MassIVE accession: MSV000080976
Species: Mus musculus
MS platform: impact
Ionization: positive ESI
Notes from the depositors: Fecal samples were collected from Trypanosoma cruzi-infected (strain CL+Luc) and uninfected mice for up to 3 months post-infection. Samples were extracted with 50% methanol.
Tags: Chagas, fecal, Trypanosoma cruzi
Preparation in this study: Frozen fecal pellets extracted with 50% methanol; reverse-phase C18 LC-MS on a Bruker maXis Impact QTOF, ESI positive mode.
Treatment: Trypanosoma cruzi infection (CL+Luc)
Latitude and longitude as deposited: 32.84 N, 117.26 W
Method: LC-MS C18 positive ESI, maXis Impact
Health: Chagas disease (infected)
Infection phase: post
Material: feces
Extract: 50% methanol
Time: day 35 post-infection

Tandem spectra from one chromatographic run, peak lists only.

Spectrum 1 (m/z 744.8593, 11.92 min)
n	Peak m/z	relative abundance
1	725.834	100
2	725.501	98
3	726.170	61
4	726.501	29
5	438.291	26
6	409.268	25
7	467.314	24
8	505.337	24
9	525.355	23
10	496.333	22
11	447.293	22
12	737.508	20
13	679.464	20
14	380.251	18
15	563.380	16
16	741.178	16
17	467.813	15
18	117.096	14
19	726.837	14
20	621.419	14
21	389.255	14
22	409.772	13
23	741.517	13
24	175.137	12
25	525.855	11
26	554.377	11
27	371.247	11
28	438.795	11
29	186.128	11
30	157.126	10
31	496.831	10
32	583.399	10
33	554.876	10
34	342.227	10
35	351.224	10
36	233.178	9

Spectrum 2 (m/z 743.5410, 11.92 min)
n	Peak m/z	relative abundance
1	740.510	100
2	740.847	69
3	740.176	68
4	725.502	62
5	725.837	49
6	726.170	32
7	741.176	30
8	467.312	16
9	389.255	15
10	438.291	15
11	496.332	15
12	737.504	15
13	447.296	15
14	679.460	14
15	409.267	14
16	741.517	14
17	117.096	13
18	505.337	12
19	380.245	12
20	175.138	12
21	563.370	11
22	351.230	9
23	467.813	9
24	525.351	8
25	621.423	8
26	233.181	8
27	525.860	8
28	554.376	8
29	409.772	8
30	186.131	8
31	496.843	7
32	680.465	6
33	622.427	6
34	726.504	6
35	157.108	6
36	738.500	6

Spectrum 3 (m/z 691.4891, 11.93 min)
n	Peak m/z	relative abundance
1	689.455	100
2	115.081	69
3	117.096	69
4	689.217	62
5	490.323	46
6	133.092	46
7	226.956	46
8	438.288	46
9	482.309	46
10	446.286	45
11	233.179	44
12	475.814	44
13	584.394	44
14	432.278	43
15	613.413	42
16	621.404	41
17	599.400	41
18	548.355	39
19	671.455	39
20	489.319	38
21	511.336	38
22	670.965	37
23	175.137	37
24	468.305	37
25	424.276	36
26	445.276	36
27	639.400	36
28	562.369	35
29	395.252	35
30	563.370	35
31	628.417	35
32	681.440	35
33	688.717	35
34	525.347	34
35	409.271	34

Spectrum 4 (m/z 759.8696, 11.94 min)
n	Peak m/z	relative abundance
1	759.859	100
2	467.309	7
3	117.097	6
4	460.304	6
5	438.292	5
6	409.271	5
7	737.507	5
8	518.346	5
9	402.262	5
10	496.337	4
11	723.489	4
12	491.323	4
13	489.324	4
14	389.253	4
15	505.338	4
16	433.281	4
17	431.281	4
18	447.293	3
19	621.421	3
20	518.852	3
21	175.138	3
22	547.370	3
23	489.825	3
24	496.833	3
25	467.818	3
26	554.373	3
27	380.251	3
28	186.128	3
29	563.376	3
30	679.464	3
31	375.238	3
32	460.807	3
33	99.085	3
34	87.049	3
35	576.385	3
36	665.440	3

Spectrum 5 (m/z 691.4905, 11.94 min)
n	Peak m/z	relative abundance
1	689.453	100
2	99.087	81
3	117.095	66
4	175.137	66
5	525.344	51
6	689.219	51
7	417.265	50
8	651.438	49
9	540.361	48
10	388.250	47
11	679.450	46
12	496.339	45
13	621.409	44
14	81.038	44
15	490.321	43
16	177.118	42
17	489.316	41
18	670.958	40
19	133.091	39
20	591.895	39
21	366.229	38
22	554.870	38
23	563.370	37
24	511.858	36
25	505.331	35
26	157.128	35
27	380.250	35
28	504.333	34
29	593.389	34

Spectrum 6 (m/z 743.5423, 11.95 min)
n	Peak m/z	relative abundance
1	740.511	100
2	725.500	73
3	725.836	66
4	740.179	64
5	740.843	63
6	726.165	41
7	741.179	39
8	737.504	37
9	438.290	33
10	409.271	33
11	525.355	33
12	467.312	32
13	447.295	32
14	175.137	31
15	505.337	31
16	380.250	30
17	389.254	30
18	621.425	29
19	679.468	29
20	563.376	26
21	496.334	26
22	554.378	24
23	117.097	20
24	741.514	20
25	738.511	19
26	186.128	19
27	313.202	19
28	467.813	18
29	496.836	16
30	233.180	15
31	99.086	15
32	583.396	15
33	438.793	14
34	157.126	13
35	448.298	12
36	740.253	12

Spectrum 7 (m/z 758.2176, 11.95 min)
n	Peak m/z	relative abundance
1	489.326	100
2	117.097	81
3	467.314	80
4	438.290	74
5	175.139	71
6	460.306	70
7	431.280	69
8	409.271	68
9	737.501	64
10	679.463	61
11	447.293	60
12	505.337	58
13	496.334	56
14	563.379	53
15	402.264	51
16	115.081	51
17	547.367	51
18	389.259	48
19	723.489	46
20	233.180	45
21	518.342	45
22	380.251	44
23	373.244	43
24	431.785	43
25	665.447	42
26	157.124	42
27	438.789	42
28	554.378	41
29	186.128	39
30	621.419	38
31	157.109	38
32	518.850	37
33	409.770	37
34	607.406	37
35	433.279	37
36	460.812	34

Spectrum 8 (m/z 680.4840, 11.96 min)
n	Peak m/z	relative abundance
1	678.206	100
2	677.411	85
3	678.455	84
4	677.466	63
5	677.949	62
6	678.417	55
7	677.216	53
8	410.260	47
9	540.358	47
10	678.705	44
11	667.450	42
12	598.399	41
13	475.313	41
14	117.097	40
15	613.408	40
16	525.352	36
17	676.963	35
18	403.254	33
19	405.245	33
20	439.281	32
21	99.085	31
22	157.127	31
23	175.138	31
24	233.179	31
25	518.339	31
26	526.348	29
27	133.091	29
28	381.239	29
29	468.800	28
30	525.852	28
31	577.382	28
32	226.954	28
33	438.288	28
34	446.289	28
35	606.398	27
36	511.338	27

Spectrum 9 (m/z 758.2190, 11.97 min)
n	Peak m/z	relative abundance
1	117.097	100
2	431.287	87
3	175.138	87
4	505.336	81
5	467.314	76
6	438.290	76
7	737.505	72
8	460.305	72
9	496.337	68
10	518.343	67
11	525.356	65
12	489.322	65
13	433.279	64
14	447.293	63
15	402.262	62
16	157.126	56
17	563.381	55
18	665.445	54
19	409.270	53
20	373.244	52
21	549.362	52
22	621.422	50
23	99.087	48
24	723.491	47
25	489.830	47
26	460.805	45
27	679.467	44
28	389.251	44
29	380.251	42
30	496.833	41
31	547.368	41
32	576.394	41
33	491.323	40
34	554.372	38
35	233.178	38
36	186.129	36

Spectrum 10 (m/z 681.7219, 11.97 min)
n	Peak m/z	relative abundance
1	679.461	100
2	678.460	97
3	475.309	91
4	584.384	87
5	497.325	86
6	468.300	79
7	438.291	77
8	157.129	76
9	410.264	75
10	446.291	71
11	678.208	69
12	657.435	68
13	424.276	63
14	511.343	59
15	519.336	59
16	504.331	59
17	175.136	58
18	496.334	56
19	548.357	56
20	562.375	55
21	333.192	54
22	667.437	54
23	87.052	52
24	547.363	52
25	554.373	52
26	482.325	51
27	453.299	50
28	555.366	50
29	432.277	50
30	641.428	49
31	133.092	47
32	526.345	45
33	380.247	45
34	447.291	44
35	628.421	44
36	454.287	44

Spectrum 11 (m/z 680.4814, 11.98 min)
n	Peak m/z	relative abundance
1	677.408	100
2	677.455	57
3	117.095	54
4	678.204	52
5	555.364	47
6	678.451	44
7	678.421	42
8	468.305	42
9	562.371	39
10	403.257	38
11	548.356	36
12	497.327	36
13	425.269	34
14	526.347	34
15	577.375	34
16	512.331	33
17	496.338	33
18	446.290	32
19	623.404	32
20	483.315	31
21	540.357	31
22	377.216	29
23	475.310	29
24	453.298	29
25	533.355	29
26	438.290	28
27	563.373	28
28	405.248	28
29	677.208	28
30	133.089	27
31	678.963	27
32	449.280	27
33	175.136	26
34	504.336	26
35	99.087	26
36	677.958	26

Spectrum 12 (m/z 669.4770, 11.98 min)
n	Peak m/z	relative abundance
1	667.452	100
2	667.203	84
3	666.954	78
4	666.461	58
5	666.211	57
6	667.703	41
7	666.708	40
8	665.956	31
9	667.952	28
10	226.955	21
11	475.314	18
12	117.095	17
13	158.969	17
14	446.286	16
15	656.191	16
16	409.269	16
17	496.334	15
18	562.375	14
19	667.109	14
20	504.828	14
21	555.360	14
22	405.251	13
23	583.390	13
24	591.400	13
25	593.392	12
26	467.314	12
27	380.254	12
28	439.282	12
29	634.422	11
30	637.416	11
31	175.135	11
32	504.331	11
33	548.359	11
34	352.227	11
35	519.341	11
36	519.841	11

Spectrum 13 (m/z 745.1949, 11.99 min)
n	Peak m/z	relative abundance
1	438.292	100
2	467.312	89
3	496.334	85
4	409.270	82
5	737.504	77
6	447.296	71
7	117.096	66
8	505.336	61
9	621.423	61
10	679.462	61
11	525.354	60
12	725.835	59
13	563.380	57
14	554.376	55
15	380.252	54
16	725.501	54
17	186.128	49
18	525.857	49
19	389.254	46
20	496.839	44
21	409.772	41
22	438.795	41
23	467.815	40
24	726.174	38
25	583.395	35
26	175.137	33
27	583.898	32
28	233.179	30
29	351.230	28
30	738.511	27
31	622.425	26
32	157.109	26
33	380.752	26
34	448.298	26
35	371.243	25
36	157.127	25

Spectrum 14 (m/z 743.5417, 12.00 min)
n	Peak m/z	relative abundance
1	467.312	100
2	438.289	96
3	737.505	96
4	409.271	91
5	447.298	87
6	496.334	86
7	740.503	78
8	725.838	77
9	389.254	77
10	505.339	74
11	563.380	73
12	467.814	73
13	117.096	72
14	679.463	71
15	621.424	68
16	525.354	64
17	380.252	61
18	175.138	60
19	725.501	55
20	438.794	49
21	409.773	47
22	554.377	46
23	525.855	45
24	740.250	43
25	186.130	40
26	740.844	35
27	740.184	34
28	738.508	34
29	554.880	33
30	612.415	33
31	371.244	33
32	680.466	33
33	496.838	32
34	583.398	32
35	233.182	28
36	99.086	25

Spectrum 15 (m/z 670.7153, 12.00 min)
n	Peak m/z	relative abundance
1	667.201	100
2	667.450	82
3	417.262	50
4	439.284	46
5	482.321	42
6	533.347	42
7	511.840	40
8	175.137	38
9	87.050	37
10	424.276	37
11	620.914	36
12	548.355	36
13	667.963	35
14	359.231	35
15	490.311	34
16	519.336	33
17	613.402	33
18	591.392	33
19	117.094	32
20	157.127	32
21	483.310	32
22	467.310	32
23	403.255	31
24	518.343	31
25	468.305	30
26	667.691	30
27	505.328	30
28	379.244	30
29	475.306	30
30	511.340	30
31	579.378	29
32	577.375	29
33	496.333	29
34	438.290	28
35	410.259	28

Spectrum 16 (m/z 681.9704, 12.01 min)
n	Peak m/z	relative abundance
1	681.960	100
2	432.273	8
3	679.461	8
4	511.341	7
5	483.309	7
6	117.097	6
7	417.263	6
8	548.354	6
9	424.279	6
10	540.365	6
11	157.129	6
12	468.310	6
13	678.463	6
14	591.391	5
15	99.086	5
16	591.898	5
17	431.282	5
18	621.415	5
19	533.355	5
20	367.226	5
21	475.308	5
22	133.092	5
23	453.295	5
24	461.288	5
25	439.283	5
26	460.305	5
27	651.431	5
28	562.372	4
29	233.181	4
30	497.329	4
31	525.354	4
32	489.326	4
33	555.366	4
34	680.468	4
35	395.254	4
36	613.402	4

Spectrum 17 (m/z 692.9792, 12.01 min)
n	Peak m/z	relative abundance
1	117.097	100
2	438.292	95
3	691.472	93
4	489.329	92
5	447.296	84
6	621.414	80
7	438.796	74
8	446.293	72
9	175.139	71
10	432.274	69
11	395.255	67
12	554.373	66
13	598.399	66
14	563.371	64
15	679.469	63
16	411.267	62
17	467.305	59
18	496.329	58
19	583.900	58
20	641.438	57
21	533.345	57
22	635.422	57
23	511.335	56
24	462.278	54
25	504.321	54
26	417.265	54
27	505.330	53
28	525.352	53
29	157.127	53
30	490.317	53
31	115.082	52
32	519.329	52
33	627.424	51
34	482.317	50

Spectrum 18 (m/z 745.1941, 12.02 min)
n	Peak m/z	relative abundance
1	745.184	100
2	438.293	11
3	467.313	10
4	496.336	9
5	409.270	9
6	447.296	8
7	380.251	7
8	737.505	7
9	505.337	7
10	389.254	6
11	525.355	6
12	117.096	6
13	679.463	6
14	563.382	6
15	554.374	6
16	175.138	5
17	496.835	5
18	438.795	5
19	621.421	5
20	467.816	5
21	409.773	5
22	525.857	4
23	371.244	4
24	583.398	4
25	351.229	4
26	725.499	4
27	186.129	4
28	313.205	4
29	380.753	4
30	738.508	4
31	554.879	3
32	331.214	3
33	233.179	3
34	680.468	3
35	157.108	3
36	725.836	3

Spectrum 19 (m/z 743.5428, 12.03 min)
n	Peak m/z	relative abundance
1	438.291	100
2	447.295	98
3	467.313	90
4	737.507	83
5	679.464	82
6	496.335	81
7	505.340	76
8	409.271	76
9	563.380	72
10	117.097	68
11	380.251	67
12	525.356	64
13	740.502	64
14	389.257	61
15	621.420	57
16	467.817	53
17	554.376	53
18	175.138	46
19	186.129	46
20	438.793	45
21	496.837	42
22	157.127	42
23	525.852	41
24	233.180	38
25	740.250	37
26	738.506	34
27	554.878	34
28	157.111	31
29	409.772	31
30	115.080	30
31	313.202	30
32	583.399	30
33	380.751	28
34	351.228	26
35	564.385	26
36	740.848	23

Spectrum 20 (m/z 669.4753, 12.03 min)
n	Peak m/z	relative abundance
1	666.461	100
2	667.449	63
3	667.201	59
4	666.950	54
5	666.211	50
6	665.957	39
7	666.711	37
8	226.957	26
9	175.138	22
10	482.317	19
11	117.096	18
12	497.326	18
13	667.703	17
14	87.049	17
15	591.388	16
16	621.410	16
17	468.307	16
18	570.386	16
19	533.347	16
20	637.413	16
21	388.253	15
22	584.389	15
23	133.094	15
24	504.330	15
25	445.279	15
26	447.292	15
27	620.417	14
28	446.290	14
29	381.239	14
30	186.129	14
31	391.233	14
32	666.766	14
33	417.258	13
34	548.364	13
35	395.256	13
36	419.263	13

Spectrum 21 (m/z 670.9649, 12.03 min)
n	Peak m/z	relative abundance
1	670.956	100
2	117.097	9
3	591.391	8
4	669.435	8
5	175.135	7
6	533.346	7
7	667.457	6
8	99.086	6
9	475.308	6
10	490.315	6
11	511.339	6
12	620.411	6
13	417.271	6
14	540.360	6
15	497.322	5
16	446.291	5
17	133.092	5
18	621.415	5
19	446.788	5
20	526.341	5
21	402.258	5
22	548.366	5
23	405.248	5
24	439.282	5
25	468.303	5
26	584.382	5
27	438.291	5
28	447.291	5
29	366.235	5
30	525.352	5
31	598.399	5
32	540.857	5
33	504.329	4
34	548.857	4
35	505.334	4
36	467.309	4

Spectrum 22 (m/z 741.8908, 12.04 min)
n	Peak m/z	relative abundance
1	438.293	100
2	409.271	85
3	467.313	83
4	447.297	83
5	496.334	80
6	737.505	73
7	525.354	69
8	679.464	61
9	380.250	60
10	389.254	59
11	117.096	58
12	563.381	58
13	621.422	56
14	554.376	55
15	467.815	51
16	505.341	50
17	496.834	49
18	175.138	44
19	525.856	39
20	740.249	39
21	554.877	35
22	438.793	35
23	371.245	33
24	409.771	33
25	583.394	31
26	233.180	30
27	157.107	30
28	351.228	30
29	738.508	28
30	186.128	28
31	313.204	27
32	157.128	26
33	740.173	24
34	99.087	24
35	612.419	22
36	115.081	22

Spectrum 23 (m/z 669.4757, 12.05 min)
n	Peak m/z	relative abundance
1	666.463	100
2	666.209	78
3	666.949	61
4	665.964	58
5	667.454	55
6	666.705	45
7	667.197	38
8	175.137	36
9	226.956	35
10	117.097	34
11	504.332	33
12	438.287	33
13	475.312	30
14	87.052	29
15	410.260	24
16	569.378	24
17	460.302	24
18	511.336	24
19	431.280	22
20	548.363	22
21	133.092	22
22	533.354	22
23	562.374	22
24	468.305	22
25	90.981	22
26	591.396	22
27	482.320	21
28	158.969	21
29	446.286	20
30	620.416	20
31	417.265	20
32	432.276	19
33	424.277	19

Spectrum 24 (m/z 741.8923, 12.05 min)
n	Peak m/z	relative abundance
1	467.311	100
2	438.291	94
3	447.297	83
4	525.354	79
5	737.503	72
6	409.271	72
7	679.463	71
8	380.250	69
9	496.334	66
10	621.422	63
11	505.336	61
12	389.255	61
13	563.380	60
14	175.138	55
15	117.097	50
16	496.835	49
17	554.375	49
18	583.394	46
19	438.794	45
20	467.812	45
21	409.773	41
22	525.856	41
23	554.879	37
24	351.231	34
25	233.179	31
26	738.510	31
27	186.129	31
28	740.249	30
29	612.417	29
30	371.245	28
31	583.897	27
32	157.127	27
33	157.110	26
34	313.204	26
35	331.214	25
36	739.996	24

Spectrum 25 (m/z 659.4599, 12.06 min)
n	Peak m/z	relative abundance
1	659.451	100
2	656.443	29
3	655.942	14
4	656.199	13
5	656.701	11
6	175.138	8
7	540.359	7
8	656.943	7
9	117.098	7
10	453.301	7
11	417.264	6
12	554.368	6
13	438.291	6
14	511.340	6
15	409.267	6
16	447.295	6
17	424.276	6
18	562.371	6
19	419.268	5
20	482.320	5
21	489.324	5
22	233.180	5
23	496.331	5
24	579.377	5
25	525.858	5
26	637.416	5
27	226.958	4
28	395.248	4
29	645.182	4
30	584.389	4
31	651.438	4
32	389.257	4
33	525.363	4
34	563.379	4
35	598.399	4
36	157.126	4

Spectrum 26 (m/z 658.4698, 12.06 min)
n	Peak m/z	relative abundance
1	656.195	100
2	656.443	95
3	655.939	79
4	656.697	30
5	424.277	29
6	540.362	27
7	117.097	27
8	453.296	26
9	409.275	22
10	417.271	21
11	525.860	21
12	511.341	19
13	504.327	19
14	505.332	18
15	563.381	17
16	467.309	17
17	656.944	17
18	525.353	17
19	226.955	17
20	621.420	16
21	489.327	16
22	569.381	16
23	233.182	16
24	497.329	16
25	438.292	16
26	496.336	15
27	216.928	15
28	562.375	14
29	447.295	14
30	533.352	14
31	89.067	14
32	366.238	13
33	477.300	13

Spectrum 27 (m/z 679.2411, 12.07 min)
n	Peak m/z	relative abundance
1	677.415	100
2	117.097	92
3	659.452	83
4	525.355	65
5	659.696	64
6	659.948	61
7	175.138	53
8	446.285	51
9	489.329	43
10	409.275	42
11	518.341	40
12	467.309	40
13	496.334	39
14	373.236	38
15	460.302	37
16	628.411	37
17	505.332	36
18	115.081	36
19	467.814	35
20	527.336	35
21	438.291	34
22	388.249	34
23	548.359	34
24	554.375	33
25	424.272	33
26	540.361	33
27	389.255	32
28	547.369	32
29	592.379	32
30	651.430	30
31	570.375	29
32	533.344	29
33	519.342	29
34	454.293	28
35	489.819	28

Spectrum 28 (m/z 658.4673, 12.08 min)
n	Peak m/z	relative abundance
1	656.195	100
2	655.941	67
3	656.443	63
4	656.693	44
5	117.095	40
6	409.272	35
7	424.276	34
8	482.319	34
9	569.386	29
10	175.136	28
11	467.314	28
12	438.294	26
13	453.294	26
14	540.360	24
15	505.339	24
16	99.086	23
17	475.314	23
18	497.323	23
19	419.266	22
20	496.831	22
21	446.287	22
22	433.282	21
23	656.960	21
24	395.259	21
25	417.267	21
26	598.406	21
27	518.346	20
28	388.246	19
29	547.367	19
30	380.247	19
31	402.261	18
32	591.392	18

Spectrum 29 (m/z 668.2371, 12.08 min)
n	Peak m/z	relative abundance
1	666.209	100
2	665.959	68
3	666.459	57
4	666.714	37
5	226.957	27
6	417.266	22
7	525.353	22
8	431.282	21
9	490.320	20
10	563.375	20
11	389.252	20
12	554.380	20
13	576.389	19
14	409.268	19
15	117.095	19
16	388.251	19
17	175.137	18
18	620.419	18
19	649.433	18
20	438.296	18
21	525.860	18
22	533.349	18
23	562.379	17
24	555.372	17
25	446.791	17
26	505.332	16
27	511.340	16
28	591.391	16
29	446.296	16
30	177.116	15
31	526.353	15
32	497.324	15
33	377.220	15
34	395.254	15
35	583.398	15

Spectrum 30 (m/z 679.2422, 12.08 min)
n	Peak m/z	relative abundance
1	659.698	100
2	677.421	90
3	659.447	84
4	117.098	72
5	659.948	66
6	467.316	64
7	431.286	61
8	175.140	56
9	87.050	55
10	496.839	53
11	409.268	52
12	475.306	51
13	489.323	50
14	614.394	45
15	89.066	45
16	133.091	45
17	496.336	44
18	402.259	44
19	554.375	43
20	576.392	43
21	453.294	43
22	505.335	42
23	518.345	42
24	547.368	42
25	438.291	41
26	525.351	41
27	389.249	41
28	447.292	40
29	621.424	39
30	525.859	38
31	660.187	38
32	527.334	37
33	367.222	37
34	157.128	36
35	454.290	35
36	498.311	35

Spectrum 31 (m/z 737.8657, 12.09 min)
n	Peak m/z	relative abundance
1	505.338	100
2	117.096	99
3	447.296	84
4	389.255	80
5	621.420	80
6	175.138	79
7	496.335	74
8	438.293	73
9	467.313	73
10	409.270	67
11	679.457	67
12	563.381	64
13	525.356	57
14	233.179	55
15	186.129	53
16	380.251	50
17	554.378	42
18	157.127	41
19	612.418	38
20	99.086	38
21	467.818	37
22	313.202	35
23	115.081	32
24	351.230	32
25	496.841	30
26	438.794	29
27	81.038	29
28	371.243	29
29	157.109	28
30	583.398	27
31	448.299	26
32	680.464	26
33	409.775	24
34	87.050	24
35	226.959	24
36	331.213	22

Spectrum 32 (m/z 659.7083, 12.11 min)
n	Peak m/z	relative abundance
1	659.699	100
2	656.697	9
3	656.193	8
4	497.326	6
5	447.295	6
6	395.256	6
7	496.334	6
8	540.366	5
9	511.332	5
10	569.379	5
11	504.328	5
12	431.282	5
13	656.440	5
14	366.236	4
15	651.434	4
16	417.268	4
17	175.137	4
18	467.312	4
19	505.337	4
20	389.259	4
21	157.127	4
22	482.316	4
23	117.097	4
24	438.293	4
25	453.299	4
26	475.302	4
27	540.870	4
28	526.351	4
29	562.370	4
30	621.425	4
31	656.942	4
32	468.306	4
33	541.377	4
34	460.304	4
35	409.270	3

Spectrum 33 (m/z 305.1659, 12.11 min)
n	Peak m/z	relative abundance
1	305.161	100
2	303.146	24
3	212.243	18
4	91.059	14
5	92.064	5

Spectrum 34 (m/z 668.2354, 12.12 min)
n	Peak m/z	relative abundance
1	666.209	100
2	666.462	80
3	665.963	50
4	226.954	48
5	496.332	42
6	666.716	39
7	175.139	36
8	409.269	35
9	504.333	32
10	446.292	32
11	117.096	31
12	467.311	28
13	648.689	28
14	467.816	27
15	548.356	26
16	410.260	25
17	438.291	24
18	447.286	24
19	454.293	24
20	395.258	24
21	453.299	23
22	505.329	23
23	431.278	21
24	496.835	21
25	380.253	21
26	403.255	20
27	555.370	20
28	519.343	20
29	460.310	20
30	388.243	19
31	233.179	19
32	157.128	19

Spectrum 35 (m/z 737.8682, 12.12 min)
n	Peak m/z	relative abundance
1	447.296	100
2	117.097	94
3	505.339	90
4	679.465	82
5	438.293	81
6	621.420	80
7	563.379	78
8	496.333	71
9	175.138	70
10	389.254	67
11	409.272	66
12	467.312	62
13	233.180	56
14	380.250	53
15	525.355	53
16	554.375	47
17	157.127	47
18	438.796	41
19	467.814	38
20	186.129	36
21	99.087	35
22	273.191	29
23	115.082	28
24	157.110	27
25	583.397	27
26	409.772	27
27	351.230	26
28	371.245	26
29	87.049	26
30	108.091	26
31	496.837	25
32	525.859	25
33	313.204	23
34	622.426	22
35	680.471	22
36	331.212	21

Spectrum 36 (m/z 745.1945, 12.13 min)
n	Peak m/z	relative abundance
1	467.312	100
2	496.334	91
3	409.270	86
4	438.291	84
5	737.504	78
6	447.295	74
7	525.354	74
8	505.337	71
9	679.460	63
10	380.250	62
11	389.254	62
12	621.417	58
13	563.379	56
14	467.814	50
15	496.833	49
16	554.375	46
17	117.097	44
18	438.792	44
19	525.855	40
20	583.395	36
21	186.128	36
22	175.138	35
23	409.771	34
24	738.508	32
25	233.178	32
26	554.876	28
27	351.228	27
28	680.468	27
29	583.898	25
30	157.109	25
31	622.422	25
32	371.243	23
33	612.417	23
34	313.202	22
35	273.190	22
36	157.126	21

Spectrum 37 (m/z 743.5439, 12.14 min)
n	Peak m/z	relative abundance
1	438.290	100
2	737.505	93
3	447.296	89
4	621.420	80
5	409.271	79
6	679.462	77
7	467.313	76
8	496.332	72
9	117.096	71
10	563.377	71
11	505.338	70
12	389.255	66
13	525.354	65
14	175.137	58
15	380.248	50
16	467.813	46
17	554.377	45
18	438.793	41
19	496.833	40
20	525.854	37
21	409.772	34
22	99.087	33
23	583.394	33
24	554.875	31
25	738.506	31
26	157.126	31
27	233.179	31
28	740.505	31
29	186.129	30
30	351.230	29
31	740.247	29
32	331.213	29
33	680.466	28
34	313.201	26
35	612.417	25
36	380.751	25

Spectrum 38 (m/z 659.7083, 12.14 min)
n	Peak m/z	relative abundance
1	496.332	100
2	656.440	96
3	361.224	94
4	117.095	93
5	424.275	87
6	438.293	85
7	175.138	84
8	447.291	83
9	409.269	82
10	554.377	78
11	453.293	76
12	540.856	73
13	395.255	70
14	533.349	69
15	468.302	68
16	525.350	68
17	569.377	68
18	482.324	65
19	460.300	64
20	226.954	64
21	410.259	63
22	656.703	63
23	540.357	63
24	467.317	62
25	504.330	60
26	133.091	60
27	389.253	60
28	417.267	59
29	547.371	59
30	483.312	58
31	505.334	56
32	598.400	55
33	482.819	55
34	89.066	54
35	419.263	54
36	115.080	53

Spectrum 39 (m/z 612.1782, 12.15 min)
n	Peak m/z	relative abundance
1	389.253	100
2	505.337	86
3	447.299	66
4	533.356	66
5	200.955	63
6	402.261	59
7	562.366	58
8	579.375	57
9	438.296	56
10	359.233	56
11	117.094	55
12	467.314	55
13	87.049	52
14	417.271	52
15	504.327	52
16	583.396	51
17	216.925	51
18	99.084	50
19	108.092	49
20	233.176	48
21	588.404	48
22	526.364	48
23	395.257	46
24	554.362	45
25	380.254	43
26	333.198	42
27	409.272	42
28	388.253	42
29	521.326	42
30	165.106	41
31	380.744	41
32	496.343	41
33	563.377	41

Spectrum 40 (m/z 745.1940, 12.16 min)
n	Peak m/z	relative abundance
1	496.330	100
2	438.289	99
3	409.270	94
4	467.310	93
5	737.501	90
6	679.461	83
7	447.293	78
8	505.335	77
9	380.248	71
10	621.418	70
11	389.253	65
12	525.351	65
13	563.377	62
14	554.372	62
15	117.095	56
16	496.833	50
17	467.811	50
18	525.854	50
19	175.137	45
20	438.791	45
21	186.128	43
22	738.503	42
23	351.227	39
24	409.770	36
25	554.876	35
26	583.393	35
27	680.463	34
28	612.415	32
29	313.202	30
30	371.243	30
31	233.178	29
32	380.750	28
33	583.894	28
34	157.125	26
35	99.086	25
36	622.422	24

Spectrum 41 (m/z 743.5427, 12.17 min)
n	Peak m/z	relative abundance
1	467.310	100
2	438.289	93
3	737.503	92
4	447.294	85
5	409.268	85
6	505.334	83
7	496.331	83
8	679.460	77
9	621.418	76
10	525.351	72
11	389.253	66
12	563.378	62
13	117.095	62
14	380.248	60
15	175.137	58
16	554.371	52
17	467.810	51
18	496.833	49
19	186.128	40
20	351.228	37
21	438.792	37
22	583.394	36
23	525.854	36
24	740.243	35
25	409.769	35
26	680.460	33
27	313.202	31
28	554.873	31
29	157.127	31
30	738.504	31
31	157.108	30
32	380.749	30
33	371.242	29
34	233.178	28
35	99.085	26
36	740.501	26

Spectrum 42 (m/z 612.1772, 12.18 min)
n	Peak m/z	relative abundance
1	525.352	100
2	226.953	98
3	438.292	81
4	200.954	76
5	496.325	69
6	467.314	68
7	475.811	67
8	563.380	67
9	505.336	64
10	405.249	57
11	87.049	56
12	359.230	56
13	467.811	55
14	504.337	55
15	504.833	55
16	313.204	54
17	453.795	54
18	487.320	53
19	389.249	51
20	460.304	50
21	609.344	50
22	446.778	49
23	562.370	49
24	90.985	48
25	416.275	48
26	496.827	48
27	175.137	47
28	409.264	47
29	489.325	46
30	511.339	46
31	522.337	43
32	107.971	43

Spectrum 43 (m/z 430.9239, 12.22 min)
n	Peak m/z	relative abundance
1	158.968	100
2	90.983	77
3	226.956	51
4	184.893	12
5	429.283	8
6	428.338	7
7	162.056	5
